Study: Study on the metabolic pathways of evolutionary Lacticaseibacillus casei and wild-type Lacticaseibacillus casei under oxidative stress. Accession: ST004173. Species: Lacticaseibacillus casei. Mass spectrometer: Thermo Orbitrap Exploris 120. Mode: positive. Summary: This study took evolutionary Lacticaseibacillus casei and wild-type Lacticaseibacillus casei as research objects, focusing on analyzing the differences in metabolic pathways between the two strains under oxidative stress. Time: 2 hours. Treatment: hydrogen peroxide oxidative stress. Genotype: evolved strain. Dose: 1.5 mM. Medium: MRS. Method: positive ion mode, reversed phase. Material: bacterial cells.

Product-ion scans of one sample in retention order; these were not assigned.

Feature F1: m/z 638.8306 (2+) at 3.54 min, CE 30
155.081, 64
159.076, 9
169.097, 6
187.071, 10
215.139, 100
216.143, 8
226.119, 12
272.160, 46
283.141, 9
408.265, 8
436.255, 9
451.229, 7
465.284, 9
482.301, 10
493.279, 13
495.220, 6
539.321, 10
550.297, 6
707.408, 6
718.385, 6
764.426, 6
795.361, 8

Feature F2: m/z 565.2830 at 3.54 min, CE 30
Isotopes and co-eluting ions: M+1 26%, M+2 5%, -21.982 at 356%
70.065, 1
565.282, 100

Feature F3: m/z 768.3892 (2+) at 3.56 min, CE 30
155.082, 27
171.077, 20
187.071, 31
255.134, 25
268.130, 12
286.140, 19
303.130, 52
343.160, 23
354.204, 14
357.180, 15
383.154, 16
400.182, 100
401.187, 13
428.248, 14
457.204, 50
596.341, 23
624.334, 22
653.328, 17
681.356, 14
710.344, 20
1080.536, 32
1081.543, 14

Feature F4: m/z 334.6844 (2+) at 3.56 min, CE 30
71.069, 3
86.096, 51
88.039, 5
120.081, 6
141.102, 9
156.102, 12
166.086, 4
167.081, 11
183.113, 5
183.149, 8
184.109, 13
195.076, 8
201.123, 100
202.127, 8
212.103, 57
213.108, 3
229.119, 4
229.154, 50
230.158, 6
264.134, 4
309.147, 5
326.171, 4

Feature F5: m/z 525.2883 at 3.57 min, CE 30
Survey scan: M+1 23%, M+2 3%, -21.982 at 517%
525.080, 1
525.122, 1
525.288, 100
525.453, 1
525.496, 1

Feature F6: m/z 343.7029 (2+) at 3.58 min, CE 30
86.096, 12
112.087, 3
120.081, 6
142.097, 6
155.082, 3
157.108, 7
169.109, 4
183.149, 5
197.103, 9
199.181, 8
214.130, 23
215.631, 3
229.155, 54
230.158, 7
231.170, 2
311.182, 11
413.230, 9
430.256, 100
431.259, 22
441.218, 2
458.251, 85
459.253, 20

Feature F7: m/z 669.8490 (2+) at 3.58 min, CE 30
155.082, 3
171.076, 13
184.108, 5
188.103, 4
201.124, 3
212.103, 37
213.106, 17
229.155, 100
230.158, 35
242.149, 5
270.145, 6
286.175, 6
327.171, 4
341.182, 5
343.197, 3
344.202, 3
399.224, 30
400.226, 4
424.226, 3
440.251, 10
441.254, 17
566.292, 3

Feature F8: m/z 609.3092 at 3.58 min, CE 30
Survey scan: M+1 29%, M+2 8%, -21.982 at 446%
70.065, 1
337.224, 1
609.308, 100

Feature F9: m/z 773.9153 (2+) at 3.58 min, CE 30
169.134, 9
171.076, 27
173.092, 9
188.103, 12
254.149, 6
256.165, 8
284.160, 11
286.140, 100
287.143, 10
337.186, 8
375.166, 6
422.204, 11
460.255, 16
488.250, 9
569.293, 10
596.353, 14
711.380, 9
881.475, 6
994.531, 60
995.535, 22
1164.639, 14
1165.639, 6

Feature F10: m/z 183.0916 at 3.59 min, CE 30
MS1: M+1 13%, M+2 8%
70.065, 1
86.096, 1
97.969, 2
113.964, 2
137.079, 1
141.959, 2
155.118, 1
172.006, 1
183.092, 100

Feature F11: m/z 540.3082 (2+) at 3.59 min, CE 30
141.103, 5
155.118, 10
183.113, 10
200.139, 66
201.143, 4
211.144, 4
215.139, 100
216.142, 9
228.134, 9
308.197, 13
316.187, 6
391.234, 6
409.247, 9
519.295, 4
537.303, 13
594.334, 6
610.355, 7
620.340, 18
621.338, 6
638.350, 17
639.350, 5
852.483, 12

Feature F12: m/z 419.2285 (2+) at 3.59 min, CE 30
116.070, 7
120.081, 7
127.087, 9
133.061, 13
155.081, 41
183.149, 30
213.087, 20
215.139, 4
217.133, 19
230.113, 100
231.117, 7
240.169, 9
245.129, 13
252.134, 20
263.139, 51
264.143, 5
320.161, 17
337.223, 51
338.227, 9
365.218, 20
399.202, 16
581.345, 5
